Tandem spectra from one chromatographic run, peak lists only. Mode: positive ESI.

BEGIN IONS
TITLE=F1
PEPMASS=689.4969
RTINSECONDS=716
104.0171 99
181.0852 94
181.1548 93
227.1213 104
253.1161 85
315.1257 113
362.3104 116
375.2549 116
377.8780 90
402.2838 86
438.9219 90
465.2470 140
509.0766 79
577.3768 226
578.3791 141
579.4160 74
618.5762 102
620.4340 71
622.9023 77
631.5800 101
636.4803 112
689.4933 999
END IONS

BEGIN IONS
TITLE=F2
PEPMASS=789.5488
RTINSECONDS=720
67.0931 121
155.0258 116
184.0715 623
189.0873 157
210.0434 103
233.0768 108
279.0881 185
288.0031 102
294.1826 97
297.1065 129
298.0937 127
450.2896 87
513.2479 86
544.3193 92
664.6909 95
674.4453 108
678.4089 94
729.5425 175
786.5830 301
787.5031 100
787.5865 317
789.5463 999
END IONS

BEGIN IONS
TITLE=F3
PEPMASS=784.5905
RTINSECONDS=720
87.1024 130
124.0868 153
147.0114 111
184.0763 255
190.0179 130
205.0827 128
217.0843 127
235.0927 180
251.1120 113
254.0977 118
279.0858 999
280.0853 283
281.0942 146
297.0961 553
298.0954 114
353.1576 489
354.1652 186
668.6011 337
669.5988 184
725.5365 146
725.5764 128
726.5421 206
END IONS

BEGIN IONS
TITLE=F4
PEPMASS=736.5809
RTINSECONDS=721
88.0493 105
163.1437 104
186.0924 79
199.1261 97
209.1340 102
244.1676 83
247.1399 84
282.3134 88
285.0757 92
286.2617 79
354.3298 96
396.9305 83
399.2399 88
467.3680 114
474.4728 83
507.3294 81
619.5684 88
668.5965 999
669.6038 376
670.5965 122
701.5083 81
734.2568 99
END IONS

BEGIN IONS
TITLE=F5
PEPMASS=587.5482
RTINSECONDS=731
144.9963 64
185.0257 71
209.1198 91
213.0505 70
226.9509 98
253.9367 61
284.9014 83
291.2375 61
313.2693 71
369.7233 78
449.2866 61
459.3368 78
472.8206 70
508.4722 83
528.2723 94
536.8877 93
543.6151 68
568.6895 64
576.8676 68
579.9656 63
585.4889 64
587.5501 999
END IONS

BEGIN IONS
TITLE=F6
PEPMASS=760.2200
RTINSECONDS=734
149.0422 142
184.0730 999
184.1117 138
221.0875 185
225.0448 261
227.0411 121
239.0955 255
282.0557 148
299.0588 573
300.0607 150
355.0653 195
359.0270 199
361.0224 158
415.0371 430
418.0321 167
429.0855 218
497.0471 127
503.1062 179
504.1070 169
643.5757 169
703.4512 123
757.5715 241
END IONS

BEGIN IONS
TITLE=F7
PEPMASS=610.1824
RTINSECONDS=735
149.0452 205
167.0574 480
221.0821 188
222.0866 223
239.0941 344
241.0975 140
281.0507 264
282.3127 138
283.0452 229
285.0069 385
299.0607 560
300.0566 220
327.3298 160
355.0688 999
356.0697 480
357.0638 448
400.9937 143
415.0363 376
418.4920 141
418.9957 411
419.9881 188
491.0589 153
END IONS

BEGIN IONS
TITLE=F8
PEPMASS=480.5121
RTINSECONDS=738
109.0954 49
125.0965 45
163.0038 64
176.0705 59
186.1844 49
228.2309 90
229.2321 49
242.2792 59
244.1113 55
252.8820 53
256.2624 227
256.3075 45
257.2678 47
260.0991 49
271.3132 50
284.2904 82
285.2934 51
315.1891 47
339.3000 49
348.9094 49
413.2177 49
480.5094 999
END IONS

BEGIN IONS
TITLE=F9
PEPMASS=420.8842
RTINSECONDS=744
90.9767 999
127.9698 331
152.9977 355
155.0107 295
158.9633 349
168.0394 391
190.0230 421
195.1207 277
205.1084 277
216.1016 481
216.9222 361
218.9209 548
226.9552 662
250.1109 301
273.1236 343
295.1375 313
321.1418 481
324.1238 295
337.1831 283
364.1931 283
382.9490 295
419.2686 523
END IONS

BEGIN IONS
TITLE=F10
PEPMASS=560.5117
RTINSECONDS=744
89.0649 262
163.0013 436
165.0507 251
175.1084 214
198.8818 218
218.9269 276
233.9239 265
252.8756 203
258.0034 218
266.8491 262
271.2870 203
297.2963 222
302.0140 196
312.2912 185
319.2002 233
321.9158 273
335.0729 233
357.2501 214
377.8120 200
421.2043 203
496.4933 233
560.5083 999
END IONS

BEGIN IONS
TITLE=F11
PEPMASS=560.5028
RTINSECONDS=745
120.0046 955
129.0922 705
141.0001 705
158.9609 911
160.9672 793
163.0140 867
176.0620 926
177.0684 852
188.0280 808
216.9225 793
217.9290 896
226.9466 969
254.9314 749
255.2267 940
268.1497 734
284.2737 955
300.2997 749
312.2948 720
317.1084 808
319.3495 999
457.3620 764
528.9705 764
END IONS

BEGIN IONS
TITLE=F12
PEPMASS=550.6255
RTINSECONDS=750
82.9416 147
82.9597 130
87.9781 246
88.0732 140
90.9791 147
120.0021 171
147.0133 157
148.8071 138
189.0169 145
216.9231 140
240.2619 135
254.2773 147
268.2974 166
270.2777 292
271.2929 147
298.3043 138
301.9694 135
309.8538 183
311.2947 787
465.5244 217
492.5446 135
550.6246 999
END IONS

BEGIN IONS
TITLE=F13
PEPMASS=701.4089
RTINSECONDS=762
158.9611 74
163.0726 48
179.0688 49
181.0507 60
181.0954 56
183.2076 51
184.0738 999
185.0759 79
200.9621 50
235.0597 53
253.0726 146
256.1616 53
281.0789 49
337.2707 128
364.7669 52
475.2006 55
561.5063 48
591.4075 49
685.4330 253
685.5084 53
686.4427 57
701.4072 125
END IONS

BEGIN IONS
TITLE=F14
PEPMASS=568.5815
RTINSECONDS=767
135.0050 104
158.9612 231
184.8823 106
185.0202 106
198.9999 113
200.9621 97
202.2435 136
224.1713 106
226.9514 154
245.1440 123
250.8759 100
253.9330 132
283.2903 113
297.2764 128
298.9410 104
310.3134 221
311.3019 175
312.3094 106
327.3409 99
442.2731 154
565.0543 104
568.5833 999
END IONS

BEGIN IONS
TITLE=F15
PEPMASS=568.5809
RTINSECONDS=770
147.0117 85
162.9943 98
176.0634 188
182.0474 108
185.0963 114
201.0301 88
216.9230 161
226.9575 206
228.2078 117
236.2381 96
255.9808 92
256.0285 101
265.0056 101
268.2972 85
282.2808 206
283.2834 135
310.3057 178
311.3152 88
337.1042 85
359.1590 106
566.5779 95
568.5818 999
END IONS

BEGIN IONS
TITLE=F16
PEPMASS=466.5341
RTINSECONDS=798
135.0082 87
135.1168 91
174.8403 68
181.0531 88
183.1212 84
188.9231 87
200.8547 65
211.9431 66
214.2472 66
221.1158 66
242.2803 164
244.0492 90
252.2533 68
254.1829 74
270.0803 77
294.3186 78
301.0615 71
304.8120 78
306.1635 97
387.1268 75
427.2025 69
466.5305 999
END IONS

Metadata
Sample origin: Homo sapiens
Mass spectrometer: maXis
Method: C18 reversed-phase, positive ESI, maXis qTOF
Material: sputum
Title: Cross Sectional CF Sputum Samples
Accession: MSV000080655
